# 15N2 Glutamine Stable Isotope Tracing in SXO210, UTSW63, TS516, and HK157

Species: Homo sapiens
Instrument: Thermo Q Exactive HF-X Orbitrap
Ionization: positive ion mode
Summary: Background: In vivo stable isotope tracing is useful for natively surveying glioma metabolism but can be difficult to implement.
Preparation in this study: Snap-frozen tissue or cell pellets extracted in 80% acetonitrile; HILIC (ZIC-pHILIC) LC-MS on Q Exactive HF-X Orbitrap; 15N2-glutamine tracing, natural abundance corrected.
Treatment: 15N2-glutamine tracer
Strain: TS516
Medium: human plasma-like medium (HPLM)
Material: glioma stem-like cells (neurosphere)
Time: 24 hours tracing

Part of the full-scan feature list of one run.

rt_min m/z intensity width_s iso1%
6.81 73.076 6.1e4 20 -
6.81 300.861 5.7e4 9 -
6.83 278.954 1.3e5 15 -
6.83 98.975 1.2e5 9 -
6.83 102.034 8.1e4 5 -
6.83 356.854 6.7e4 7 -
6.83 89.107 4.9e4 9 -
6.83 146.165 4.7e4 9 -
6.83 123.040 3.4e4 10 -
6.85 279.974 8.8e4 9 -
6.85 142.035 8.4e4 15 -
6.85 382.043 7.0e4 15 -
6.85 95.085 7.0e4 6 -
6.85 262.110 4.8e4 14 -
6.85 465.143 4.0e4 8 -
6.87 146.117 4.6e5 8 12
6.87 242.018 2.5e5 9 -
6.87 147.043 1.9e5 7 -
6.87 264.000 1.1e5 9 -
6.87 118.064 1.1e5 6 -
6.87 320.872 7.1e4 23 -
6.87 96.927 5.3e4 11 -
6.87 144.101 5.0e4 6 -
6.87 74.060 4.9e4 42 -
6.87 308.047 4.4e4 8 -
6.89 226.044 4.9e5 9 9
6.89 119.049 2.4e5 8 -
6.89 97.076 6.4e4 12 -
6.89 121.039 6.2e4 6 -
6.89 121.064 6.0e4 7 -
6.89 182.035 5.4e4 5 -
6.89 147.998 4.9e4 5 -
6.89 324.021 4.9e4 7 -
6.89 182.126 4.2e4 6 -
6.91 123.044 5.2e5 7 -
6.91 91.054 4.8e5 12 -
6.91 95.049 1.2e5 9 -
6.91 118.065 8.1e4 6 -
6.91 89.034 4.2e4 27 -
6.91 228.231 3.5e4 15 -
6.91 182.087 3.3e4 5 -
6.91 82.052 3.2e4 12 -
6.93 172.152 4.2e4 11 -
6.95 80.954 3.3e4 11 -
6.95 117.067 3.0e4 13 -
6.96 147.076 5.3e5 13 -
6.96 173.091 4.6e4 7 -
6.96 182.031 4.0e4 12 -
6.98 139.914 7.0e4 20 -
6.98 118.088 4.6e4 5 -
6.98 234.917 3.1e4 12 -
7.00 129.065 8.0e4 43 -
7.00 194.048 4.9e4 15 -
7.02 149.128 6.4e4 9 -
7.02 304.898 6.3e4 21 -
7.04 174.033 4.1e5 14 -
7.04 166.107 2.8e5 28 -
7.04 107.966 1.3e5 21 -
7.06 127.050 5.4e4 6 -
7.06 205.081 2.9e4 6 -
7.08 123.940 6.4e4 20 -
7.08 148.034 4.1e4 8 -
7.10 214.947 4.7e5 6 -
7.10 98.984 1.8e5 6 -
7.10 176.992 1.4e5 6 -
7.10 230.921 1.1e5 6 -
7.10 272.906 4.0e4 5 -
7.12 194.102 2.0e5 8 -
7.12 172.036 4.6e4 6 -
7.12 203.102 3.1e4 6 -
7.14 282.118 1.8e5 19 -
7.14 251.053 4.4e4 4 -
7.14 193.001 4.0e4 5 -
7.16 198.082 2.1e5 14 -
7.16 76.039 5.0e4 17 -
7.16 396.841 2.8e4 12 -
7.18 269.017 1.8e5 17 -
7.18 208.117 6.1e4 22 -
7.18 260.024 5.8e4 8 -
7.18 190.107 5.2e4 12 -
7.18 150.077 5.1e4 15 -
7.18 189.073 3.6e4 26 -
7.20 395.169 5.3e5 6 -
7.20 101.115 4.5e5 7 -
7.20 280.007 3.3e5 7 -
7.20 276.065 3.2e5 7 -
7.20 417.151 3.1e5 6 -
7.20 264.034 2.5e5 8 -
7.20 199.085 1.7e5 6 -
7.20 455.106 1.3e5 6 -
7.20 271.142 1.2e5 16 -
7.20 477.088 1.2e5 6 -
7.20 100.093 1.1e5 8 -
7.20 100.114 1.0e5 3 -
7.20 424.092 8.9e4 6 -
7.20 140.985 8.7e4 9 -
7.20 298.047 7.3e4 6 -
7.20 268.131 6.4e4 17 -
7.20 253.043 6.3e4 17 -
7.20 198.822 6.3e4 5 -
